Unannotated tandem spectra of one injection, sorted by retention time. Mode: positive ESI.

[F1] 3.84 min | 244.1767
top [over 60%] at m/z 159.070.
high [25 to 60%] at m/z 172.077, 175.065, 184.078.
mid [5 to 25%] at m/z 146.062, 147.072, 160.075, 173.087, 185.081, 186.087, 188.076, 242.155.
low [up to 5%] at m/z 117.065, 187.063.

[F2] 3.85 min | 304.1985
top [over 60%] at m/z 286.182.
mid [5 to 25%] at m/z 98.097, 147.071, 155.140, 158.059, 159.075, 160.077, 175.060, 176.072, 183.074, 188.068, 200.088, 256.172, 287.191.

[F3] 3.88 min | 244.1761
top [over 60%] at m/z 159.069.
mid [5 to 25%] at m/z 146.061, 147.076, 158.067, 160.072, 172.078, 173.082, 174.087, 175.063, 184.077, 185.085, 186.081, 242.154.
low [up to 5%] at m/z 161.073.

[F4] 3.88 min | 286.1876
top [over 60%] at m/z 286.185.
high [25 to 60%] at m/z 159.072, 175.063, 184.074, 198.093.
mid [5 to 25%] at m/z 146.062, 158.058, 162.056, 172.074, 186.068, 199.097, 202.090, 270.186, 284.200.

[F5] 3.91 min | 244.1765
top [over 60%] at m/z 159.070.
high [25 to 60%] at m/z 172.079, 184.077, 185.084, 242.157.
mid [5 to 25%] at m/z 160.073, 168.085, 173.085, 186.090, 198.090.
low [up to 5%] at m/z 158.063, 169.087, 175.070, 176.070.

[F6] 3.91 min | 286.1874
top [over 60%] at m/z 159.070, 172.076, 175.065, 184.077, 198.094.
high [25 to 60%] at m/z 146.061, 162.056, 185.080, 186.087, 188.077, 284.186.
mid [5 to 25%] at m/z 158.059, 183.065, 240.144.

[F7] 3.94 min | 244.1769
top [over 60%] at m/z 159.070, 244.173.
high [25 to 60%] at m/z 172.078.
mid [5 to 25%] at m/z 160.074.
low [up to 5%] at m/z 130.066, 158.060, 173.084, 186.060.

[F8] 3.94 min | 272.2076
top [over 60%] at m/z 159.070, 270.188.
high [25 to 60%] at m/z 172.077, 184.078, 185.083.
mid [5 to 25%] at m/z 160.075, 168.083, 173.083, 175.064, 186.090, 198.093.
low [up to 5%] at m/z 162.059, 183.078, 200.104.

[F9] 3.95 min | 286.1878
top [over 60%] at m/z 159.068, 175.065.
high [25 to 60%] at m/z 158.062, 162.055, 184.076, 198.094.
mid [5 to 25%] at m/z 146.061, 147.066, 174.059, 185.085, 186.067, 188.077, 226.125, 270.185.

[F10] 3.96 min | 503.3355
top [over 60%] at m/z 244.169, 260.168.
mid [5 to 25%] at m/z 153.125, 159.070, 245.174, 246.175, 261.165, 272.200, 283.161, 297.023, 370.248, 372.312, 421.848, 501.224.

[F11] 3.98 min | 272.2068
top [over 60%] at m/z 159.070, 172.077, 270.186.
high [25 to 60%] at m/z 184.077, 185.085.
mid [5 to 25%] at m/z 160.073, 168.080, 173.079, 175.065, 186.089, 198.092.
low [up to 5%] at m/z 147.071, 158.059, 187.098.

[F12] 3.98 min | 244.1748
top [over 60%] at m/z 159.071.
high [25 to 60%] at m/z 130.064, 160.073, 172.073, 186.058.
mid [5 to 25%] at m/z 81.062, 132.061, 146.060, 182.101, 184.080, 200.034, 204.175, 229.033, 242.171.

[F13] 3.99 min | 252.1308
top [over 60%] at m/z 196.062.
mid [5 to 25%] at m/z 130.164, 152.075, 160.045, 178.047, 197.067, 201.135, 224.085, 225.100.
low [up to 5%] at m/z 195.970.

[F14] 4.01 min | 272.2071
top [over 60%] at m/z 272.204.
high [25 to 60%] at m/z 159.070, 184.078, 270.187.
mid [5 to 25%] at m/z 172.077, 185.083, 186.092, 198.093.
low [up to 5%] at m/z 160.075, 162.059, 173.084, 175.061, 183.070, 187.095.

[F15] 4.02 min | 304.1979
top [over 60%] at m/z 286.181.
high [25 to 60%] at m/z 175.066.
mid [5 to 25%] at m/z 146.060, 147.071, 158.059, 176.069, 186.061, 188.071, 200.077, 287.186, 302.183.
low [up to 5%] at m/z 134.098, 159.075, 174.054.

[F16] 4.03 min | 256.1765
top [over 60%] at m/z 159.072, 175.064, 186.059.
high [25 to 60%] at m/z 147.067, 172.077, 184.076, 256.178.
mid [5 to 25%] at m/z 146.064, 162.057, 173.089, 176.076, 188.074, 198.090, 200.077.

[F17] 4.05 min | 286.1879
top [over 60%] at m/z 286.185.
high [25 to 60%] at m/z 159.070, 175.064, 184.079.
mid [5 to 25%] at m/z 158.062, 172.078, 176.071, 185.088, 186.065, 188.074, 198.098, 199.099, 240.145, 284.195.

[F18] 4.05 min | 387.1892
top [over 60%] at m/z 105.072.
mid [5 to 25%] at m/z 69.035, 85.029, 91.057, 93.075, 106.073, 119.046, 121.066, 159.063, 188.994, 245.116, 307.072, 332.135, 337.664.

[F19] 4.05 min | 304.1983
top [over 60%] at m/z 159.073, 186.057, 286.182.
high [25 to 60%] at m/z 175.065, 214.091, 302.177.
mid [5 to 25%] at m/z 158.058, 174.055, 187.061, 192.065, 215.092, 256.166, 284.194, 287.186.

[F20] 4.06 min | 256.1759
top [over 60%] at m/z 175.063, 186.056.
high [25 to 60%] at m/z 146.060, 159.070.
mid [5 to 25%] at m/z 121.001, 147.067, 162.056, 172.077, 184.075, 185.088, 188.069, 200.068, 201.078, 202.095.

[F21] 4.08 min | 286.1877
top [over 60%] at m/z 286.185.
high [25 to 60%] at m/z 159.070, 175.065, 184.075, 198.091.
mid [5 to 25%] at m/z 146.060, 158.063, 160.074, 162.058, 172.075, 174.058, 185.083, 186.063, 188.074.

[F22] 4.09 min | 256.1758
top [over 60%] at m/z 186.058.
high [25 to 60%] at m/z 172.079, 175.063, 184.080, 256.172.
mid [5 to 25%] at m/z 146.064, 147.072, 159.073, 168.071, 176.066, 185.083, 188.071, 200.075, 240.132.

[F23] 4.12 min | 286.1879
top [over 60%] at m/z 159.070, 175.064, 198.092.
high [25 to 60%] at m/z 146.062, 158.061, 172.075, 184.078, 186.084.
mid [5 to 25%] at m/z 147.068, 162.057, 174.056, 185.085, 188.071, 199.101.

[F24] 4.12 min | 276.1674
top [over 60%] at m/z 175.066, 274.185.
mid [5 to 25%] at m/z 146.063, 147.068, 159.068, 160.072, 162.057, 172.077, 178.055, 186.099, 188.074, 202.093, 273.208, 276.165.

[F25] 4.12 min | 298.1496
top [over 60%] at m/z 159.069, 172.078.
high [25 to 60%] at m/z 173.078.
mid [5 to 25%] at m/z 105.033, 145.060, 154.062, 160.084, 174.057, 180.145, 185.084, 187.115, 210.090, 240.182, 296.217.

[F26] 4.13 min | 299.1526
top [over 60%] at m/z 159.071.
high [25 to 60%] at m/z 160.074, 172.080.
mid [5 to 25%] at m/z 130.062, 135.119, 173.083, 195.080, 198.094, 199.025, 199.106, 200.116, 202.113, 212.110, 296.200.

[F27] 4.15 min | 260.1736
top [over 60%] at m/z 175.065.
mid [5 to 25%] at m/z 146.062, 147.070, 176.069, 188.072.
low [up to 5%] at m/z 159.069, 186.058, 189.078.

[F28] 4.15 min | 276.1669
top [over 60%] at m/z 274.183.
high [25 to 60%] at m/z 175.064, 188.073.
mid [5 to 25%] at m/z 146.064, 147.070, 159.070, 160.071, 176.070, 186.093, 202.091, 273.200, 276.164.
low [up to 5%] at m/z 172.074, 189.085.

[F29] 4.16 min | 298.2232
top [over 60%] at m/z 298.219.
high [25 to 60%] at m/z 159.074, 172.079.
mid [5 to 25%] at m/z 125.859, 146.083, 160.076, 162.059, 186.094, 196.079, 198.094, 212.099, 228.138, 280.251, 296.195.

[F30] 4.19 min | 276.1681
top [over 60%] at m/z 274.184.
high [25 to 60%] at m/z 175.066.
mid [5 to 25%] at m/z 146.062, 147.069, 159.069, 162.058, 172.075, 176.065, 186.093, 188.071, 202.087, 273.208, 276.168.
low [up to 5%] at m/z 160.071.

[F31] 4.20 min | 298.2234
top [over 60%] at m/z 159.068.
high [25 to 60%] at m/z 172.080.
mid [5 to 25%] at m/z 89.036, 130.069, 158.059, 160.073, 168.077, 173.092, 174.063, 184.077, 186.088, 188.071, 198.091, 296.208.

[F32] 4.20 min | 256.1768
top [over 60%] at m/z 159.069, 175.066, 186.062.
high [25 to 60%] at m/z 184.077, 188.072, 256.173.
mid [5 to 25%] at m/z 146.065, 147.070, 160.074, 162.053, 172.080, 174.058, 185.085, 202.089.

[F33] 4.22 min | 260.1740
top [over 60%] at m/z 175.066.
mid [5 to 25%] at m/z 146.063, 147.071, 159.071, 176.069, 188.073, 258.185.
low [up to 5%] at m/z 186.058, 189.080.

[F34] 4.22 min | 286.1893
top [over 60%] at m/z 159.071, 184.078, 198.094.
high [25 to 60%] at m/z 160.076, 162.058, 172.080, 175.066, 183.072, 185.084.
mid [5 to 25%] at m/z 158.063, 174.058, 186.079, 188.073, 199.097.

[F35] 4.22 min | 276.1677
top [over 60%] at m/z 175.066, 274.185.
mid [5 to 25%] at m/z 146.063, 147.070, 158.062, 159.069, 160.072, 162.061, 176.068, 186.093, 188.073, 189.076, 202.090, 273.207.

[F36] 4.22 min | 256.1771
top [over 60%] at m/z 159.070, 172.075, 186.059.
high [25 to 60%] at m/z 175.066, 184.079, 185.084.
mid [5 to 25%] at m/z 146.063, 160.081, 173.080, 174.058, 188.070, 199.101, 200.071, 202.093.

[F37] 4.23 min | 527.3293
top [over 60%] at m/z 270.185.
high [25 to 60%] at m/z 258.184, 272.202.
mid [5 to 25%] at m/z 185.087, 211.131, 226.120, 256.183, 271.187, 273.210, 287.122, 301.124, 357.190, 381.254, 527.324.

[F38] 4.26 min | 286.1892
top [over 60%] at m/z 159.070, 184.077, 198.094.
high [25 to 60%] at m/z 162.057, 172.079, 175.065, 183.070, 188.073.
mid [5 to 25%] at m/z 158.063, 160.076, 176.072, 185.083, 199.099, 284.203.

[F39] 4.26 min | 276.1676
top [over 60%] at m/z 175.065, 274.185.
mid [5 to 25%] at m/z 146.062, 147.071, 159.070, 176.068, 188.073, 189.079, 202.088, 273.210.
low [up to 5%] at m/z 174.059, 178.051, 186.091, 230.124.

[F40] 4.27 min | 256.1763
top [over 60%] at m/z 186.058.
high [25 to 60%] at m/z 175.063.
mid [5 to 25%] at m/z 146.059, 159.070, 172.078, 184.046, 187.065, 188.074, 189.079, 200.076, 201.082, 202.088, 256.176.
low [up to 5%] at m/z 174.054.

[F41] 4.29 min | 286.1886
top [over 60%] at m/z 159.071, 198.094.
high [25 to 60%] at m/z 158.062, 172.079, 175.065, 184.079.
mid [5 to 25%] at m/z 160.076, 162.056, 174.055, 183.072, 185.084, 186.066, 199.098, 284.204.

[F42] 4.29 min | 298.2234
top [over 60%] at m/z 298.220.
high [25 to 60%] at m/z 159.072, 172.080.
mid [5 to 25%] at m/z 158.062, 160.072, 173.080, 184.082, 185.085, 186.093, 198.094, 211.100, 216.112, 296.204.
low [up to 5%] at m/z 170.109.

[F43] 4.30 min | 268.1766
top [over 60%] at m/z 184.079.
high [25 to 60%] at m/z 159.071, 185.086.
mid [5 to 25%] at m/z 168.083, 172.079, 186.094, 198.094.
low [up to 5%] at m/z 158.060, 160.077, 170.064, 173.084.

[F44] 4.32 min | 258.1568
top [over 60%] at m/z 175.064, 186.057.
high [25 to 60%] at m/z 187.061.
mid [5 to 25%] at m/z 146.061, 147.071, 174.057, 188.074, 189.076, 200.076, 201.076, 202.088.
low [up to 5%] at m/z 162.054, 172.076, 184.078.

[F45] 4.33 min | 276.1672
top [over 60%] at m/z 274.186.
high [25 to 60%] at m/z 175.065.
mid [5 to 25%] at m/z 146.063, 147.073, 159.070, 160.074, 176.068, 186.088, 188.074, 273.204.
low [up to 5%] at m/z 161.077, 173.082, 189.080, 202.091.

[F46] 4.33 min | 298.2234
top [over 60%] at m/z 159.071, 172.079.
high [25 to 60%] at m/z 173.084, 296.205.
mid [5 to 25%] at m/z 146.060, 160.070, 179.077, 184.074, 185.002, 186.091, 198.098, 199.084, 212.107, 228.108.

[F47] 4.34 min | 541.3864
top [over 60%] at m/z 270.188, 272.203.
mid [5 to 25%] at m/z 271.192, 273.207, 286.181.
low [up to 5%] at m/z 159.067, 172.085, 184.076, 185.083, 274.210.

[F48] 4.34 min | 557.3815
top [over 60%] at m/z 270.188, 272.202, 286.183.
high [25 to 60%] at m/z 288.194.
mid [5 to 25%] at m/z 162.059, 271.191, 284.203, 287.180, 289.200.
low [up to 5%] at m/z 185.080, 185.975, 199.098, 273.199, 276.159.

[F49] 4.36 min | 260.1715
top [over 60%] at m/z 175.066.
high [25 to 60%] at m/z 146.062, 186.057, 258.150.
mid [5 to 25%] at m/z 147.069, 172.078, 174.058, 176.071, 187.060, 188.074, 189.079, 202.085.
low [up to 5%] at m/z 133.060, 162.061.

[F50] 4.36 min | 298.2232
top [over 60%] at m/z 159.071.
high [25 to 60%] at m/z 172.081, 184.076.
mid [5 to 25%] at m/z 91.057, 134.069, 158.066, 160.069, 173.083, 185.086, 186.084, 199.101, 210.095, 212.109, 296.210.

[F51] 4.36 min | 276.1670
top [over 60%] at m/z 274.188.
high [25 to 60%] at m/z 175.065, 273.209.
mid [5 to 25%] at m/z 147.070, 159.070, 160.073, 161.081, 172.076, 173.082, 176.068, 188.073, 189.080, 202.083, 276.167.

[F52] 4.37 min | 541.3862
top [over 60%] at m/z 270.188, 272.205.
mid [5 to 25%] at m/z 271.190, 273.208.
low [up to 5%] at m/z 159.066, 185.082.

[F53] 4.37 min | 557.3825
top [over 60%] at m/z 270.189, 272.204.
high [25 to 60%] at m/z 286.182, 288.197.
mid [5 to 25%] at m/z 159.079, 172.076, 188.073, 271.194, 273.206, 284.199, 287.182, 289.204.
low [up to 5%] at m/z 160.077, 527.386.

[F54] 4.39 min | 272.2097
top [over 60%] at m/z 159.071, 270.190.
high [25 to 60%] at m/z 172.078, 184.079.
mid [5 to 25%] at m/z 160.074, 168.083, 173.084, 175.064, 185.085, 186.091, 198.094.
low [up to 5%] at m/z 158.064.

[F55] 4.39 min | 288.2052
top [over 60%] at m/z 159.071, 286.183.
high [25 to 60%] at m/z 172.078, 184.078, 186.091, 198.093.
mid [5 to 25%] at m/z 158.063, 160.074, 162.057, 175.064, 183.071, 185.082, 188.071, 199.099.

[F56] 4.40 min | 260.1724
top [over 60%] at m/z 175.064.
mid [5 to 25%] at m/z 146.062, 147.066, 159.070, 176.066, 186.058, 187.061, 188.074, 200.075, 258.147.
low [up to 5%] at m/z 162.059, 170.059, 172.078, 190.086.

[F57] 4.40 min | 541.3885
top [over 60%] at m/z 270.187, 272.204.
mid [5 to 25%] at m/z 271.190, 273.208.
low [up to 5%] at m/z 286.183, 288.195.

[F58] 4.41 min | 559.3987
top [over 60%] at m/z 270.187, 272.202, 286.180, 288.197.
mid [5 to 25%] at m/z 271.191, 273.209, 274.198, 287.184, 289.202.
low [up to 5%] at m/z 159.069, 200.106, 292.162, 319.082, 437.212.

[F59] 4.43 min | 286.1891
top [over 60%] at m/z 159.070, 184.078, 198.093.
high [25 to 60%] at m/z 158.062, 162.057, 172.078, 175.064, 183.071.
mid [5 to 25%] at m/z 174.058, 185.084, 186.082, 188.073, 199.098, 212.109.

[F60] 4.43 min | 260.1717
top [over 60%] at m/z 175.064.
high [25 to 60%] at m/z 258.151.
mid [5 to 25%] at m/z 146.061, 147.072, 158.066, 174.052, 176.068, 186.058, 187.059, 188.072, 189.073, 202.092.
low [up to 5%] at m/z 190.087, 201.080.

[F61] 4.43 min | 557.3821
top [over 60%] at m/z 270.187, 272.204, 286.183.
high [25 to 60%] at m/z 287.187, 288.198.
mid [5 to 25%] at m/z 159.071, 185.087, 271.190, 273.209.
low [up to 5%] at m/z 199.098, 274.184, 284.204, 289.191, 403.349.

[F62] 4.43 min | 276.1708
top [over 60%] at m/z 274.185.
high [25 to 60%] at m/z 175.065.
mid [5 to 25%] at m/z 146.061, 147.072, 176.067, 188.072, 273.208.
low [up to 5%] at m/z 159.070, 160.073, 189.082.

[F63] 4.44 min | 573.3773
top [over 60%] at m/z 286.183.
high [25 to 60%] at m/z 288.198.
mid [5 to 25%] at m/z 287.185, 289.197.
low [up to 5%] at m/z 146.060, 159.068, 272.207, 284.204, 332.194.

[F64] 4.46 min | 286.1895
top [over 60%] at m/z 159.071, 184.078, 198.095.
high [25 to 60%] at m/z 162.058, 172.078, 175.065.
mid [5 to 25%] at m/z 176.073, 183.071, 185.084, 186.082, 188.073, 199.097, 212.110, 284.204.

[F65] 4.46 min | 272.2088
top [over 60%] at m/z 159.071, 184.079, 270.189.
high [25 to 60%] at m/z 172.079, 185.085.
mid [5 to 25%] at m/z 160.075, 168.084, 173.083, 175.066, 186.091, 198.094.
low [up to 5%] at m/z 158.062, 187.096, 188.072.

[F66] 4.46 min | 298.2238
top [over 60%] at m/z 298.221.
high [25 to 60%] at m/z 159.069, 172.078.
mid [5 to 25%] at m/z 160.075, 173.084, 184.075, 198.092, 296.205.
low [up to 5%] at m/z 158.063, 183.070, 186.094, 200.102, 210.095, 212.116.

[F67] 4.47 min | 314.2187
top [over 60%] at m/z 159.069, 160.078, 175.064, 184.078, 312.201.
high [25 to 60%] at m/z 146.057, 158.059, 162.054, 172.079, 176.072, 185.083, 186.080, 198.097, 224.111.

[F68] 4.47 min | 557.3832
top [over 60%] at m/z 270.189, 272.202, 286.184.
high [25 to 60%] at m/z 288.201.
mid [5 to 25%] at m/z 271.188, 273.209, 274.188, 284.200, 285.207, 287.180, 289.203, 430.772.
low [up to 5%] at m/z 162.059, 172.073.

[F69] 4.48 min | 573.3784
top [over 60%] at m/z 288.202.
high [25 to 60%] at m/z 286.184, 298.219.
mid [5 to 25%] at m/z 162.059, 172.076, 187.011, 270.185, 272.205, 284.210, 285.203, 289.211, 290.205, 299.219, 300.219.

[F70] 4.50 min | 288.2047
top [over 60%] at m/z 159.071, 175.063, 286.184.
high [25 to 60%] at m/z 162.057, 186.086.
mid [5 to 25%] at m/z 146.061, 147.070, 158.063, 160.074, 172.077, 173.083, 176.069, 188.074, 270.184.

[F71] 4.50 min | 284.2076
top [over 60%] at m/z 159.071.
high [25 to 60%] at m/z 160.075, 172.078, 175.064, 198.095.
mid [5 to 25%] at m/z 146.062, 158.062, 173.084, 174.060, 184.078, 185.086, 186.064, 199.099, 212.104.

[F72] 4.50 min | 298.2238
top [over 60%] at m/z 159.070.
high [25 to 60%] at m/z 172.078.
mid [5 to 25%] at m/z 158.062, 160.075, 173.084, 183.072, 198.095, 200.103, 210.090, 296.203.
low [up to 5%] at m/z 162.054, 177.046, 185.081, 186.092.

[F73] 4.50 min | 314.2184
top [over 60%] at m/z 159.070, 184.077.
high [25 to 60%] at m/z 158.061, 162.058, 172.076, 175.064, 176.066, 186.089, 188.074, 312.195.
mid [5 to 25%] at m/z 174.055, 185.090, 198.095, 296.201.

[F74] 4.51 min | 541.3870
top [over 60%] at m/z 270.189, 272.204.
mid [5 to 25%] at m/z 271.191, 273.208.

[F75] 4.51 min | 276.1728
top [over 60%] at m/z 273.206, 274.198.
high [25 to 60%] at m/z 160.074, 173.081, 175.065.
mid [5 to 25%] at m/z 147.067, 159.071, 161.078, 172.080, 174.083, 176.070, 188.070, 189.076.
low [up to 5%] at m/z 146.064.

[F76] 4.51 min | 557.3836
top [over 60%] at m/z 270.187, 272.205.
high [25 to 60%] at m/z 284.204, 288.198.
mid [5 to 25%] at m/z 159.070, 271.193, 273.206, 285.206, 286.182.
low [up to 5%] at m/z 160.077, 289.201, 379.145, 550.783.

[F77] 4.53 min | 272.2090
top [over 60%] at m/z 159.071, 272.205.
high [25 to 60%] at m/z 172.079, 270.189.
mid [5 to 25%] at m/z 160.075, 173.084, 184.079, 185.085, 186.092.
low [up to 5%] at m/z 130.068, 158.062, 168.082, 198.094.

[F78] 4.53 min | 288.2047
top [over 60%] at m/z 288.201.
mid [5 to 25%] at m/z 159.071, 162.057, 172.079, 175.065, 186.090, 286.189.
low [up to 5%] at m/z 146.063, 147.070, 158.063, 160.076, 176.069, 188.074, 270.192.

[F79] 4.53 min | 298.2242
top [over 60%] at m/z 298.220.
high [25 to 60%] at m/z 159.070, 172.079.
mid [5 to 25%] at m/z 160.075, 173.082, 198.097, 296.203.
low [up to 5%] at m/z 175.067, 176.073, 183.069, 184.078, 185.084, 186.088, 210.098.

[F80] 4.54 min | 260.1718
top [over 60%] at m/z 175.065.
high [25 to 60%] at m/z 188.067.
mid [5 to 25%] at m/z 91.051, 146.060, 147.070, 148.077, 159.071, 162.092, 186.061, 222.027, 258.154.
low [up to 5%] at m/z 133.052, 154.902, 189.073.

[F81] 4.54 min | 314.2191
top [over 60%] at m/z 159.069, 172.078.
high [25 to 60%] at m/z 162.057, 184.078.
mid [5 to 25%] at m/z 146.057, 158.063, 175.063, 186.090, 188.071, 198.093, 211.100, 212.108, 296.203, 312.202.

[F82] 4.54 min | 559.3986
top [over 60%] at m/z 272.206, 288.199.
mid [5 to 25%] at m/z 270.188, 271.189, 273.206, 289.201.
low [up to 5%] at m/z 159.073, 172.074, 185.089, 286.185.

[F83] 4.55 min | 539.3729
top [over 60%] at m/z 270.189, 272.204.
mid [5 to 25%] at m/z 133.980, 271.189, 273.208, 288.197, 355.017, 424.485, 497.521.
low [up to 5%] at m/z 184.085, 287.198, 290.068, 298.212, 300.207.

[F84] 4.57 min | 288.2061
top [over 60%] at m/z 159.071.
mid [5 to 25%] at m/z 158.063, 160.074, 162.057, 172.078, 175.065, 176.070, 186.092, 188.074, 286.187.
low [up to 5%] at m/z 147.069, 173.083, 200.108, 270.189.

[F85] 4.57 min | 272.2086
top [over 60%] at m/z 159.071.
high [25 to 60%] at m/z 172.078, 184.079, 270.186.
mid [5 to 25%] at m/z 146.062, 158.062, 160.075, 173.080, 175.062, 185.083, 186.080, 198.093.
low [up to 5%] at m/z 168.085, 188.068.

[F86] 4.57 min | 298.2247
top [over 60%] at m/z 159.070, 172.079.
mid [5 to 25%] at m/z 158.063, 160.076, 173.083, 184.078, 185.087, 186.092, 198.095, 296.202.
low [up to 5%] at m/z 183.072, 196.079, 199.101, 210.094.

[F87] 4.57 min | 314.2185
top [over 60%] at m/z 159.071, 172.078, 184.075.
high [25 to 60%] at m/z 158.061, 160.074, 162.061, 175.063, 176.072, 183.074, 196.076, 216.099.
mid [5 to 25%] at m/z 174.058, 188.073, 198.094.

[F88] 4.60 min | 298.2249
top [over 60%] at m/z 159.070, 172.079.
mid [5 to 25%] at m/z 160.075, 173.085, 184.078, 186.092, 198.094, 296.203.
low [up to 5%] at m/z 145.058, 185.086, 199.101, 200.108, 212.106, 224.111.

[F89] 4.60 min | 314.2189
top [over 60%] at m/z 159.071.
high [25 to 60%] at m/z 172.078, 175.064, 184.077.
mid [5 to 25%] at m/z 158.064, 160.076, 162.059, 174.055, 176.070, 183.071, 185.082, 188.073, 216.104, 296.204.

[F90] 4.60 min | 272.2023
top [over 60%] at m/z 159.070, 172.079, 175.065, 184.079, 186.060.
high [25 to 60%] at m/z 185.084, 188.073, 270.190.
mid [5 to 25%] at m/z 147.067, 160.073, 173.080, 174.061, 176.074, 187.061.

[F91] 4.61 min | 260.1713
top [over 60%] at m/z 175.064.
high [25 to 60%] at m/z 146.063, 186.057.
mid [5 to 25%] at m/z 119.074, 147.066, 176.074, 177.087, 187.098, 188.068, 189.078, 196.927, 200.074, 244.170, 258.150.

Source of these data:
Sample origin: Pseudomonas aeruginosa
MS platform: microTOF LC
Strain: PA14
Extract: ethyl acetate/methanol
Genotype: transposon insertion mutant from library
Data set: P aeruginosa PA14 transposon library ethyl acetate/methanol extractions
